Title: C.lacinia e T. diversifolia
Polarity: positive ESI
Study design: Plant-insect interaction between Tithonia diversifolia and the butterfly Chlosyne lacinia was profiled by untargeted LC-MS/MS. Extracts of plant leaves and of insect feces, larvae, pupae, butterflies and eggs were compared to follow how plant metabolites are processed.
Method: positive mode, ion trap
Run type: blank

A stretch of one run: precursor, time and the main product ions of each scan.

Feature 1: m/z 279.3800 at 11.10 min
149.0869 (100), 187.1482 (8), 201.1361 (31), 204.8106 (7), 205.1600 (40), 219.1286 (98), 223.2053 (7)

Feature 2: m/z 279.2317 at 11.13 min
149.1077 (72), 191.1643 (4), 201.1529 (12), 205.1390 (32), 219.1335 (100), 251.1799 (4)

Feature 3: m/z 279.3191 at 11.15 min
149.1428 (77), 201.1408 (10), 205.1378 (29), 219.1441 (100), 236.9295 (4)

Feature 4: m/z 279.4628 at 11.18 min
149.1400 (100), 189.1795 (3), 191.1171 (3), 195.2423 (3), 201.0789 (24), 205.1291 (13), 219.1480 (88), 232.9920 (4), 236.9608 (5)

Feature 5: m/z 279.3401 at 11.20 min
149.0849 (55), 167.1485 (10), 201.1626 (14), 205.1502 (19), 219.1258 (100)

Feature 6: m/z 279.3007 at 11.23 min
149.1131 (100), 173.1796 (3), 201.1822 (13), 205.1510 (43), 219.1182 (83), 243.1487 (4), 261.2418 (4)

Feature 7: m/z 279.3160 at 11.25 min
149.1049 (78), 201.1207 (18), 205.1717 (34), 219.0777 (100)

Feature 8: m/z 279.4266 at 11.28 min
149.1331 (100), 173.2160 (5), 201.0764 (13), 205.1175 (39), 219.1292 (78), 220.0544 (6), 223.1414 (5), 237.9923 (4)

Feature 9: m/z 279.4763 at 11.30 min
149.1775 (100), 201.0421 (16), 205.1085 (44), 219.1679 (98), 223.2182 (5)

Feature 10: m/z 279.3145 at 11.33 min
149.1018 (100), 201.0952 (12), 205.1040 (35), 219.1375 (80)

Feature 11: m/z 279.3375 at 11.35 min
125.1167 (8), 149.1540 (97), 173.1262 (7), 201.1133 (35), 205.1320 (26), 215.2109 (4), 219.1041 (100), 223.1797 (4), 261.2984 (11)

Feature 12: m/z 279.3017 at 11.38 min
149.1312 (100), 201.1285 (12), 204.2104 (4), 205.1245 (45), 219.1217 (78), 261.0858 (4)

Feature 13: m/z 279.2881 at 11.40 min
149.1005 (100), 201.1059 (23), 205.1669 (44), 219.1413 (85), 243.2109 (3)

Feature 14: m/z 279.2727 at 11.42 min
149.1432 (59), 167.1794 (5), 191.0329 (3), 201.1343 (10), 205.1199 (25), 205.2004 (3), 219.1463 (100), 221.0858 (6), 233.2418 (6)

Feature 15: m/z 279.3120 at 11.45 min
149.1214 (100), 161.1794 (5), 201.1451 (18), 205.1599 (49), 215.1169 (4), 219.1442 (83), 221.1176 (3)

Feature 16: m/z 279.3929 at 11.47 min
149.1129 (66), 188.0858 (3), 191.1953 (6), 201.1368 (19), 205.1338 (55), 215.1486 (8), 219.1442 (100)

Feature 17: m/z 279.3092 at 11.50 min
149.1457 (84), 173.0938 (3), 201.1272 (9), 204.8768 (6), 205.1946 (42), 219.1066 (100), 223.1410 (6)

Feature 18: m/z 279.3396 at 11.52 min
149.0986 (82), 201.0932 (27), 205.1017 (53), 219.1475 (100), 237.9608 (6)

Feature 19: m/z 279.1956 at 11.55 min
147.1793 (3), 149.1069 (85), 167.1169 (5), 201.1284 (10), 205.1100 (23), 219.1042 (100), 235.1798 (4)

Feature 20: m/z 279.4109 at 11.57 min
149.1339 (67), 201.1561 (10), 205.0894 (48), 219.0917 (100), 223.0785 (3)

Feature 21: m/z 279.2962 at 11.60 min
149.1527 (100), 173.1170 (6), 191.1754 (12), 201.1766 (35), 204.7765 (16), 205.0643 (50), 219.1060 (74), 223.1382 (9), 256.0139 (5), 263.2106 (10)

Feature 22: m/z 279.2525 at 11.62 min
149.1014 (74), 201.1214 (10), 205.1524 (44), 219.1164 (100), 223.1172 (8), 237.8672 (3), 261.2420 (4)

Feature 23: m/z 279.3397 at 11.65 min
149.1417 (49), 201.1020 (9), 205.1356 (35), 219.1314 (100), 243.2601 (4)

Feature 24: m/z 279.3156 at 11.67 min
149.1116 (98), 201.1435 (14), 204.9135 (19), 205.1488 (26), 219.0990 (100), 223.1797 (7)

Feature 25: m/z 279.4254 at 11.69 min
149.1098 (57), 167.1147 (3), 201.1318 (21), 205.1047 (17), 219.1315 (100)

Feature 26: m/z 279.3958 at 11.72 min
149.1078 (62), 201.1116 (41), 205.1163 (29), 219.1368 (100)

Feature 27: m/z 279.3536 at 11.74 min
149.1256 (83), 194.2106 (6), 201.1572 (16), 205.0702 (19), 219.1437 (100), 252.0545 (4)

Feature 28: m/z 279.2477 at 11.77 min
149.1111 (100), 157.1797 (4), 201.1998 (18), 205.0906 (27), 219.1163 (89), 264.1486 (8)

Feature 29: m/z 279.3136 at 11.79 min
149.1485 (65), 199.1794 (12), 201.1165 (15), 205.1610 (20), 219.1267 (100), 255.9299 (7)

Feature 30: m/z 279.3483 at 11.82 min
149.1408 (70), 201.1590 (14), 205.0818 (44), 205.1837 (5), 219.1377 (100), 261.2108 (4)
